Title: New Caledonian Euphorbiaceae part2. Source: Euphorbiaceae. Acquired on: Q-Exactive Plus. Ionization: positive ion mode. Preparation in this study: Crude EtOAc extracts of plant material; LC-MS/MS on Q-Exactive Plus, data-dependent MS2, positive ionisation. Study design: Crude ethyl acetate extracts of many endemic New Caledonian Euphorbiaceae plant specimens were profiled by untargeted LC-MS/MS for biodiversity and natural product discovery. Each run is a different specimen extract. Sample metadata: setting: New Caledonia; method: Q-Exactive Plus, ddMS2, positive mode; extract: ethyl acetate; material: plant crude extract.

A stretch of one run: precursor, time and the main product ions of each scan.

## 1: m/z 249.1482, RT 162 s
strong (>30%): 249.1475
medium (5-30%): 69.0706 97.0654 107.0860 135.1166 145.1014 161.0961 175.1487 188.9258 203.1434

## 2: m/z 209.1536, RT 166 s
strong (>30%): 95.0495 99.0443 153.0909
medium (5-30%): 71.0497 133.1011 173.1323 203.9381 209.1530
weak (<5%): 96.0528 109.0649

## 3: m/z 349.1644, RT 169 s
strong (>30%): 95.0495 105.0701 121.0649 135.0802 137.0596 147.0802 157.1009 165.0907 185.0957 194.0935

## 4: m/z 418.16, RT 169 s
strong (>30%): 418.1546
medium (5-30%): 65.8908 65.8941 114.0914 167.0703 181.0493
weak (<5%): 139.8408 336.2372 371.4529 415.1021

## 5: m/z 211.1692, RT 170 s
strong (>30%): 95.0858 99.0807 109.1013
medium (5-30%): 83.0859 95.0495 99.0444 135.1168 137.0959 155.1065 193.1585

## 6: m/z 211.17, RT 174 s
strong (>30%): 95.0856 99.0807 109.1012 135.1167
medium (5-30%): 95.0494 107.0858 137.0959 155.1062 187.9156 188.9242

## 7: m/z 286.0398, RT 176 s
strong (>30%): 221.9969 235.9763 240.0074 245.0129
medium (5-30%): 55.9351 263.0242
weak (<5%): 81.0702 147.1165 220.9884 253.9868

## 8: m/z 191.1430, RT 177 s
strong (>30%): 109.1013 135.0803 173.1323 191.1427
medium (5-30%): 95.0494 107.0857 109.0649 121.1011 131.0854 133.1012

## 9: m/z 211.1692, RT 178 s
strong (>30%): 95.0858 109.1013 135.1167
medium (5-30%): 69.0704 107.0857 109.0649 119.0855 133.1011 137.0959 175.1479

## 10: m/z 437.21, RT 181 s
strong (>30%): 437.2125
medium (5-30%): 149.0236 245.0630
weak (<5%): 109.0020 114.0915 154.1199

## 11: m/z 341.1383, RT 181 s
strong (>30%): 137.0596 271.0956 291.1009
medium (5-30%): 114.0914 187.0752 189.0906 239.0689 263.1060 270.0879 279.1007

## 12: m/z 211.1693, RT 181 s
strong (>30%): 69.0704 81.0702 83.0859 95.0858 99.0442 107.0856 109.1013 135.1168 188.9242
medium (5-30%): 133.1009

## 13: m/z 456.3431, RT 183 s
strong (>30%): 114.0914 228.1588
medium (5-30%): 227.1752 245.1855 341.2421 358.2710
weak (<5%): 96.0811 115.0947 209.1643 229.1617

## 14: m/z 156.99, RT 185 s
strong (>30%): 106.9921 115.9641 125.0025
medium (5-30%): 74.9380 78.9974 97.0078 126.9554 133.9744
weak (<5%): 53.9397 92.9484

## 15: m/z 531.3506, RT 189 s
strong (>30%): 203.0518 351.2858 531.3495
weak (<5%): 67.0964 71.9512 79.0216 206.9992 344.0680

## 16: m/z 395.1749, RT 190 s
strong (>30%): 98.0967 311.1166
medium (5-30%): 182.1538
weak (<5%): 57.0705 65.8895 96.0809 99.1001 279.1562 294.0906 312.1203

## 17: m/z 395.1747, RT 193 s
strong (>30%): 98.0967 311.1166
medium (5-30%): 182.1536
weak (<5%): 57.0705 96.0811 99.1000 214.0267 294.0895 312.1193 395.1729

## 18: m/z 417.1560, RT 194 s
strong (>30%): 167.0699 417.1556
medium (5-30%): 98.0964 173.0594 181.0487 182.1537 191.0696
weak (<5%): 88.0378 205.0842

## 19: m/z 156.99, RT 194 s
strong (>30%): 97.0078 106.9921 115.9641 125.0024
medium (5-30%): 74.9380 78.9974 126.9553 133.9744
weak (<5%): 92.9484 116.0053

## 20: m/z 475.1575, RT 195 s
strong (>30%): 475.1567
medium (5-30%): 64.0616 64.0654 415.1362
weak (<5%): 301.8067 383.1086 387.1411 416.1413 444.0944 444.1541

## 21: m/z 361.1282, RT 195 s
strong (>30%): 69.0340 113.0235 137.0596 157.1011 185.0955 201.0910 223.1113 241.1224 251.1065 315.1235

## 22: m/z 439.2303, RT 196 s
strong (>30%): 379.2088 439.2297
medium (5-30%): 380.2131
weak (<5%): 59.0673 109.1012 114.0915 200.1786 203.0537 321.8492

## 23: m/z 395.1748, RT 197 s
strong (>30%): 98.0967 311.1167
medium (5-30%): 182.1537
weak (<5%): 96.0811 99.1002 261.1465 293.1057 294.0902 312.1194 395.1733

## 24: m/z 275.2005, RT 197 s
strong (>30%): 81.0702 91.0545 93.0701 95.0858 105.0700 119.0855 133.1010 147.1166 275.1999
medium (5-30%): 107.0857

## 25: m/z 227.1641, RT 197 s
strong (>30%): 99.0443
medium (5-30%): 71.0497 93.0701 95.0859 109.1011 133.1009 151.1116 161.1327 167.0037 209.1530

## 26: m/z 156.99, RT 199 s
strong (>30%): 106.9921 115.9642 125.0025
medium (5-30%): 74.9380 78.9975 97.0079 126.9554 133.9745
weak (<5%): 53.9398 92.9485

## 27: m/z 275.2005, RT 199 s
strong (>30%): 81.0703 91.0545 93.0702 95.0858 105.0700 107.0855 119.0856 133.1010 147.1166 275.2004

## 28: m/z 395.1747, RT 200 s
strong (>30%): 98.0966 311.1165
medium (5-30%): 182.1537 279.1567
weak (<5%): 57.0706 85.0654 96.0812 99.1002 294.0889 312.1199

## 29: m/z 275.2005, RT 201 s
strong (>30%): 81.0703 91.0545 95.0858 105.0700 107.0858 119.0855 133.1011 145.1009 147.1166 275.1997

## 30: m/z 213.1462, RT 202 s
strong (>30%): 88.0761 213.1450
medium (5-30%): 55.9350 141.0003
weak (<5%): 69.0704 70.0657 83.0860 114.0550 183.9123 203.9377
